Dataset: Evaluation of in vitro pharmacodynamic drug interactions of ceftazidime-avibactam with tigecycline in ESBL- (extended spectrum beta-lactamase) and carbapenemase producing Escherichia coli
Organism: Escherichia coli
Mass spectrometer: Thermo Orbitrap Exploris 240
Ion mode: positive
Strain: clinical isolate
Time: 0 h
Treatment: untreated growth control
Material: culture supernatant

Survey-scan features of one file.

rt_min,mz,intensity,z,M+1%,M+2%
8.17,247.1288,9.0e5,-,-,-
8.17,207.0797,8.9e5,-,-,-
8.17,291.1700,8.1e5,-,-,-
8.17,527.2819,7.8e5,-,-,-
8.17,582.2877,7.3e5,-,-,-
8.17,102.0549,7.1e5,-,-,-
8.17,322.1394,6.8e5,-,-,-
8.17,434.1919,6.4e5,-,-,-
8.18,401.2870,1.8e6,1,16,-
8.18,249.0903,1.5e6,-,-,-
8.18,531.2769,1.1e6,1,27,-
8.18,211.1441,1.1e6,-,-,-
8.18,291.0974,1.0e6,-,-,-
8.18,410.2033,8.1e5,-,-,-
8.18,197.1284,7.6e5,-,-,-
8.18,171.0764,7.2e5,-,-,-
8.20,283.1263,1.1e6,-,-,-
8.20,211.1071,8.4e5,-,-,-
8.20,241.1156,8.1e5,-,-,-
8.22,82.9448,6.9e6,-,-,-
8.22,206.8938,2.1e6,-,-,-
8.22,208.8909,1.5e6,-,-,-
8.22,279.1313,1.4e6,-,-,-
8.22,265.1158,1.0e6,-,-,-
8.22,231.9722,8.0e5,-,-,-
8.22,233.0871,7.8e5,-,-,-
8.22,319.1715,6.4e5,-,-,-
8.23,174.0137,6.4e6,-,-,-
8.23,309.9885,2.3e6,1,8,-
8.23,263.0977,2.1e6,1,9,-
8.23,480.8403,2.0e6,-,-,-
8.23,252.9670,9.9e5,-,-,-
8.23,445.9633,8.7e5,-,-,-
8.23,188.0293,6.3e5,-,-,-
8.23,513.9506,6.2e5,-,-,-
8.25,352.8974,7.0e6,-,-,-
8.25,354.8945,2.4e6,-,-,-
8.25,614.8178,2.3e6,1,11,61
8.25,682.8050,2.0e6,-,-,-
8.25,176.0657,1.7e6,1,10,-
8.25,750.7923,1.5e6,1,13,70
8.25,64.0157,1.2e6,-,-,-
8.25,684.8018,1.2e6,-,-,-
8.25,284.9100,1.1e6,-,-,-
8.25,818.7797,9.6e5,-,-,-
8.25,377.9759,8.2e5,-,-,-
8.25,331.0851,7.5e5,-,-,-
8.25,210.0501,6.6e5,-,-,-
8.25,896.7956,6.5e5,-,-,-
8.25,132.9871,5.9e5,-,-,-
8.25,886.7671,5.7e5,-,-,-
8.25,312.0405,5.7e5,-,-,-
8.26,634.8754,6.7e6,1,11,4
8.26,556.8593,6.6e6,1,9,33
8.26,624.8466,5.3e6,1,12,32
8.26,702.8627,4.4e6,1,12,5
8.26,692.8338,4.0e6,1,11,35
8.26,294.9387,3.2e6,-,-,-
8.26,770.8500,2.9e6,1,13,4
8.26,760.8211,2.8e6,1,15,31
8.26,838.8372,1.6e6,1,16,8
8.26,828.8085,1.6e6,1,21,37
8.26,162.0500,1.3e6,-,-,-
8.26,820.7766,6.3e5,-,-,-
8.28,72.0807,2.7e6,-,-,-
8.28,296.0092,1.5e6,1,10,-
8.29,226.9572,6.1e5,-,-,-
8.31,160.0344,3.4e6,1,5,-
8.31,134.0187,6.5e5,-,-,-
8.32,478.8433,2.9e6,1,5,-
8.32,546.8306,2.9e6,1,10,70
8.32,395.0776,9.5e5,1,15,-
8.32,742.7608,7.3e5,-,-,-
8.32,463.0649,6.2e5,-,-,-
8.34,410.8561,4.8e6,1,4,64
8.34,342.8686,2.6e6,1,4,63
8.34,70.0650,2.4e6,-,-,-
8.34,536.8017,1.8e6,-,-,-
8.34,538.7987,1.7e6,-,-,-
8.34,327.0901,1.6e6,1,16,-
8.34,604.7889,1.3e6,-,-,-
8.34,606.7860,1.2e6,-,-,-
8.34,674.7733,9.3e5,-,-,-
8.34,672.7764,9.1e5,-,-,-
8.34,740.7636,6.9e5,-,-,-
8.34,662.7473,6.2e5,-,-,-
8.34,732.7321,5.8e5,-,-,-
8.35,400.8272,2.5e6,1,4,109
8.35,305.1081,2.3e6,1,13,-
8.35,468.8145,2.0e6,-,-,-
8.35,470.8115,1.8e6,-,-,-
8.35,390.7984,1.5e6,-,-,-
8.35,460.7828,1.5e6,-,-,-
8.35,528.7700,1.3e6,-,-,-
8.35,445.2507,1.2e6,1,21,-
8.35,283.1262,1.1e6,1,10,-
8.35,332.8397,1.1e6,-,-,-
8.35,458.7857,1.1e6,-,-,-
8.35,518.7412,1.1e6,-,-,-
8.35,596.7572,1.1e6,-,-,-
8.35,334.8368,1.0e6,-,-,-
8.35,586.7285,1.0e6,-,-,-
8.35,423.2688,9.5e5,1,21,-
8.35,526.7730,9.1e5,-,-,-
8.35,479.2350,8.4e5,-,-,-
8.35,594.7602,8.4e5,-,-,-
8.35,385.0488,8.1e5,1,11,32
8.35,404.8214,7.4e5,-,-,-
8.35,664.7444,7.3e5,-,-,-
8.35,654.7155,7.1e5,-,-,-
8.35,462.7798,6.9e5,-,-,-
8.35,274.8812,6.9e5,-,-,-
8.35,472.8086,6.8e5,-,-,-
8.35,457.2530,6.7e5,1,26,-
8.35,520.7382,6.5e5,-,-,-
8.35,530.7669,6.0e5,-,-,-
8.35,588.7253,5.8e5,-,-,-
8.37,206.8938,3.0e6,-,-,-
8.37,392.7954,2.0e6,-,-,-
8.37,208.8908,1.8e6,-,-,-
8.37,324.8079,1.2e6,-,-,-
8.37,450.7540,1.1e6,-,-,-
8.37,440.7252,9.9e5,-,-,-
8.37,394.7925,9.0e5,-,-,-
8.37,322.8109,8.4e5,-,-,-
8.37,382.7666,8.4e5,-,-,-
8.37,508.7124,7.4e5,-,-,-
8.37,576.6996,7.1e5,-,-,-
8.37,452.7509,6.5e5,-,-,-
8.37,448.7570,6.4e5,-,-,-
8.37,326.8050,6.0e5,-,-,-
8.37,578.6965,5.8e5,-,-,-
8.39,82.9447,7.4e6,-,-,-
8.39,132.1017,6.7e6,-,-,-
8.39,198.8620,1.1e6,-,-,-
8.39,430.6964,1.0e6,-,-,-
8.39,196.8649,1.0e6,-,-,-
8.39,432.6935,9.9e5,-,-,-
8.39,256.8206,9.0e5,-,-,-
8.39,316.7761,7.7e5,-,-,-
8.39,312.7821,7.4e5,-,-,-
8.39,254.8236,7.4e5,-,-,-
8.39,442.7223,7.1e5,-,-,-
8.40,314.7792,1.2e6,-,-,-
8.42,70.0650,4.2e6,-,-,-
8.42,230.1498,3.2e6,1,12,-
8.43,242.1498,8.9e5,1,13,-
8.46,164.9203,2.0e6,-,-,-
8.46,291.0925,8.4e5,1,13,-
8.46,435.2711,8.0e5,1,20,-
8.46,321.0562,6.6e5,-,-,-
8.46,247.1083,6.3e5,-,-,-
8.48,72.0806,4.5e6,-,-,-
8.48,263.0977,3.5e6,1,11,-
8.48,90.0548,1.7e6,-,-,-
8.48,313.1245,1.6e6,1,14,-
8.48,352.1535,6.5e5,1,14,-
8.49,331.0850,1.0e6,1,12,-
8.49,261.0457,6.7e5,-,-,-
8.51,242.9850,1.3e6,-,-,-
8.51,132.9870,9.0e5,-,-,-
8.51,142.9384,8.2e5,-,-,-
8.51,320.1190,7.2e5,-,-,-
8.52,70.0650,5.4e6,-,-,-
8.52,379.1950,1.9e6,1,16,-
8.52,310.9724,6.6e5,-,-,-
8.54,221.0031,1.6e6,1,7,-
8.54,74.0599,6.1e5,-,-,-
8.55,276.1551,3.9e6,1,9,-
8.55,298.1370,3.2e6,1,11,-
8.55,403.1756,1.2e6,1,25,-
8.55,173.1283,1.1e6,-,-,-
8.55,194.1021,8.8e5,-,-,-
8.55,400.2075,7.8e5,1,23,-
8.55,351.1660,7.1e5,-,-,-
8.57,287.1033,7.2e5,-,-,-
8.57,364.1976,6.7e5,1,16,-
8.57,373.1479,5.9e5,-,-,-
8.60,289.0904,1.3e6,1,13,-
8.60,386.1919,6.1e5,-,-,-
8.62,86.0963,7.3e6,-,-,-
8.62,72.0806,6.5e6,-,-,-
8.62,458.3334,1.1e6,1,28,-
8.62,268.1266,9.7e5,-,-,-
8.62,241.1157,9.0e5,-,-,-
8.62,167.0894,7.2e5,-,-,-
8.62,228.1705,6.7e5,-,-,-
8.62,436.1799,6.4e5,1,27,-
8.62,703.3373,5.9e5,1,42,-
8.62,325.1479,5.9e5,-,-,-
8.63,295.1286,6.4e6,1,12,-
8.63,120.0806,1.6e6,-,-,-
8.63,317.1105,1.1e6,1,15,-
8.63,317.1816,6.8e5,1,19,-
8.63,610.3186,6.2e5,-,-,-
8.66,70.0650,6.6e6,1,5,-
8.66,277.1179,6.0e5,-,-,-
8.66,197.1283,5.9e5,-,-,-
8.68,275.2075,2.3e6,1,15,-
8.69,132.0653,5.2e6,-,-,-
8.69,401.2868,5.0e6,1,18,-
8.69,559.2960,6.5e5,1,22,-
8.71,459.2558,9.9e5,1,21,-
8.74,86.0963,7.1e6,1,7,-
8.74,270.1578,2.5e6,1,10,-
8.74,460.3125,1.0e6,-,-,-
8.74,445.2290,8.7e5,-,-,-
8.74,499.2506,5.8e5,-,-,-
8.75,237.0902,6.4e6,1,8,5
8.75,447.2445,7.9e5,-,-,-
8.75,110.0704,7.5e5,-,-,-
8.75,223.1551,7.5e5,1,18,-
8.75,391.2371,6.8e5,-,-,-
8.77,118.0861,7.7e6,-,-,-
8.79,72.0806,7.1e6,1,5,-
8.79,364.1612,2.0e6,1,21,-
8.80,332.1813,2.4e6,1,16,-
8.80,276.1373,1.5e6,1,16,-
8.80,354.1632,1.4e6,-,-,-
8.80,346.1968,1.0e6,-,-,-
8.80,241.1157,8.5e5,-,-,-
8.82,366.1632,2.3e6,1,18,-
8.82,201.1232,1.7e6,1,14,-
8.82,431.2497,9.9e5,1,24,-
8.82,268.1267,9.0e5,1,20,-
8.82,282.1421,6.9e5,-,-,-
8.83,260.1603,3.6e6,1,11,-
8.83,415.1619,1.7e6,-,-,-
8.83,176.0916,1.4e6,-,-,-
8.83,86.0599,1.1e6,-,-,-
8.83,246.1445,9.5e5,-,-,-
8.83,216.1341,8.1e5,-,-,-
8.83,145.0970,7.9e5,-,-,-
8.83,424.2075,6.7e5,1,28,-
8.85,269.1105,1.7e6,-,-,-
8.85,197.0895,1.3e6,-,-,-
8.85,226.1549,7.7e5,-,-,-
8.86,285.1667,1.2e6,-,-,-
8.86,233.1494,8.4e5,-,-,-
8.86,558.2871,6.5e5,-,-,-
8.86,192.0865,5.7e5,-,-,-
8.88,414.1980,4.9e6,1,18,-
8.88,245.1375,6.7e5,-,-,-
8.89,227.1000,3.8e6,1,8,-
8.89,159.1126,2.5e6,-,-,-
8.89,281.1128,1.2e6,1,16,-
8.89,182.0810,1.2e6,1,13,-
8.89,272.1602,1.0e6,-,-,-
8.89,410.1918,1.0e6,1,20,-
8.89,291.0972,9.2e5,1,19,-
8.89,289.1867,8.1e5,1,18,-
8.89,423.2710,7.2e5,-,-,-
8.91,393.1800,4.3e6,1,17,5
8.91,348.1761,1.6e6,-,-,-
8.91,339.1660,1.3e6,-,-,-
8.91,317.1815,1.1e6,1,19,-
8.91,541.3449,7.1e5,-,-,-
8.93,489.2550,3.9e6,1,26,-
8.93,150.0581,3.9e6,-,-,-
8.93,337.1479,2.1e6,1,16,-
8.93,261.1349,8.9e5,-,-,-
8.93,370.1580,7.0e5,-,-,-
8.93,426.2454,6.6e5,-,-,-
8.93,158.1174,6.5e5,-,-,-
8.94,251.1407,4.2e6,-,-,-
8.94,488.2861,3.2e6,1,28,-
8.94,559.3805,2.6e6,1,33,-
8.94,332.1813,2.2e6,1,14,15
8.94,511.2367,1.4e6,1,27,-
8.94,354.1631,1.2e6,-,-,-
8.94,250.1443,9.4e5,-,-,-
8.94,592.3177,7.4e5,-,-,-
8.94,262.1412,6.0e5,-,-,-
8.94,302.1818,5.8e5,-,-,-
8.96,122.0640,2.3e6,-,-,-
8.96,384.1739,1.7e6,1,19,-
8.96,94.0619,7.2e5,-,-,-
8.96,539.2816,7.1e5,-,-,-
8.96,329.1815,6.1e5,-,-,-
8.97,361.2715,1.7e6,-,-,-
8.97,122.1171,1.0e6,-,-,-
8.99,122.0618,4.0e6,-,-,-
8.99,122.0757,3.0e6,-,-,-
8.99,122.0733,2.1e6,-,-,-
8.99,144.0630,6.7e5,-,-,-
9.00,424.2075,1.9e6,-,-,-
9.00,373.2806,1.4e6,-,-,-
9.00,228.4179,1.3e6,-,-,-
9.00,519.2289,1.0e6,-,-,-
9.00,465.2065,7.9e5,-,-,-
9.00,69.0334,5.7e5,-,-,-
9.02,381.2469,6.8e6,1,19,-
9.02,123.0779,6.7e6,-,-,-
9.02,70.0650,5.6e6,-,-,-
9.02,215.1388,3.7e6,-,-,-
9.02,228.4156,1.1e6,-,-,-
9.02,393.2494,9.8e5,-,-,-
9.03,521.2811,5.1e6,1,30,-
9.03,543.2632,1.6e6,-,-,-
9.03,575.3026,1.5e6,1,37,-
9.03,87.0439,1.3e6,-,-,-
9.03,299.0999,1.0e6,-,-,-
9.03,148.0603,9.6e5,-,-,-
9.03,622.3285,8.5e5,-,-,-
9.03,360.2617,7.1e5,-,-,-
9.03,105.0675,7.0e5,-,-,-
9.03,305.1084,6.6e5,-,-,-
9.05,386.1919,1.9e6,-,-,-
9.05,334.1394,1.6e6,-,-,-
9.05,443.2244,1.5e6,-,-,-
9.06,712.3608,5.8e5,-,-,-
9.06,272.1715,5.8e5,-,-,-
9.08,385.2554,7.4e6,1,15,-
9.08,253.1181,5.2e6,-,-,-
9.08,308.1238,2.2e6,1,29,-
9.08,336.1914,1.4e6,-,-,-
9.08,421.2554,1.3e6,-,-,-
9.08,193.1315,1.2e6,-,-,-
9.08,218.1152,8.0e5,-,-,-
9.08,556.2721,7.5e5,-,-,-
9.08,442.2290,7.3e5,-,-,-
9.09,362.1919,5.7e6,1,21,-
9.09,72.0806,3.1e6,-,-,-
9.09,244.1290,2.1e6,-,-,-
9.09,531.2767,1.5e6,-,-,-
9.09,596.3029,1.1e6,-,-,-
9.09,164.0293,7.9e5,-,-,-
9.09,249.1250,7.3e5,-,-,-
9.11,122.1002,2.2e6,-,-,-
9.11,124.0787,1.3e6,-,-,-
9.11,84.0443,9.7e5,-,-,-
9.11,148.0774,7.9e5,-,-,-
9.11,70.0638,7.4e5,-,-,-
9.11,216.1422,6.4e5,-,-,-
9.11,104.0735,5.9e5,-,-,-
9.13,473.2349,1.7e6,1,23,-
9.13,505.2322,1.2e6,1,48,-
9.13,476.2431,8.3e5,-,-,-
9.14,70.0650,5.8e6,-,-,-
9.14,414.1981,2.3e6,1,17,-
9.14,301.1504,2.2e6,-,-,-
9.14,332.3309,1.6e6,-,-,-
9.14,283.1398,1.4e6,-,-,-
9.14,359.1922,1.4e6,-,-,-
9.14,287.1033,1.2e6,-,-,-
9.14,304.2995,1.1e6,-,-,-
9.14,381.1743,6.5e5,-,-,-
9.14,409.1716,6.5e5,-,-,-
9.14,367.1587,5.7e5,-,-,-
9.17,424.2076,2.0e6,1,26,-
9.17,217.1292,2.0e6,-,-,-
9.17,86.0599,1.1e6,-,-,-
9.17,261.1335,5.7e5,-,-,-
9.19,86.0963,7.1e6,-,-,-
9.19,283.1277,3.4e6,-,-,-
9.19,266.1248,3.0e6,-,-,-
9.19,332.1814,2.3e6,1,17,-
9.19,368.2289,2.2e6,-,-,-
9.19,134.0810,2.1e6,-,-,-
9.19,306.1656,1.1e6,-,-,-
9.19,176.1029,6.0e5,-,-,-
9.19,428.2137,6.0e5,-,-,-
9.20,521.2813,2.9e6,1,28,-
9.20,262.1414,9.1e5,-,-,-
9.20,148.0603,7.7e5,-,-,-
9.22,237.0902,2.1e6,1,11,-
9.22,120.0807,1.7e6,-,-,-
9.23,475.2395,2.9e6,-,-,-
9.23,322.1428,2.7e6,1,16,5
9.23,267.1173,1.3e6,-,-,-
9.25,283.1287,4.5e6,1,14,-
9.25,72.0807,4.1e6,-,-,-
9.25,357.1767,3.3e6,1,17,-
9.25,318.1657,1.8e6,1,16,-
9.25,146.0810,1.1e6,-,-,-
9.27,589.3660,2.4e6,1,30,6
9.27,334.1396,2.0e6,1,19,-
9.27,349.1504,1.4e6,1,19,-
9.27,474.2556,6.8e5,-,-,-
9.27,271.1512,6.2e5,-,-,-
9.28,70.0650,5.9e6,-,-,-
9.28,502.3343,4.7e6,1,27,4
9.28,239.1025,2.6e6,1,14,-
9.28,487.2506,1.4e6,1,20,-
9.28,263.1387,7.4e5,-,-,-
9.30,182.0922,3.7e6,-,-,-
9.30,403.1756,2.6e6,1,19,-
9.30,455.2247,8.9e5,1,18,-
9.30,398.2396,8.3e5,1,27,-
9.31,383.2035,9.1e5,-,-,-
9.31,287.1170,6.4e5,-,-,-
9.31,463.1854,6.0e5,-,-,-
9.33,386.1920,2.2e6,-,-,-
9.33,222.0760,6.2e5,-,-,-
9.36,388.1510,2.7e6,1,14,-
9.36,444.3177,1.5e6,1,22,-
9.36,183.1126,9.5e5,-,-,-
9.36,724.3728,8.6e5,1,48,-
9.36,269.1104,6.3e5,-,-,-
9.37,182.0922,4.8e6,1,9,-
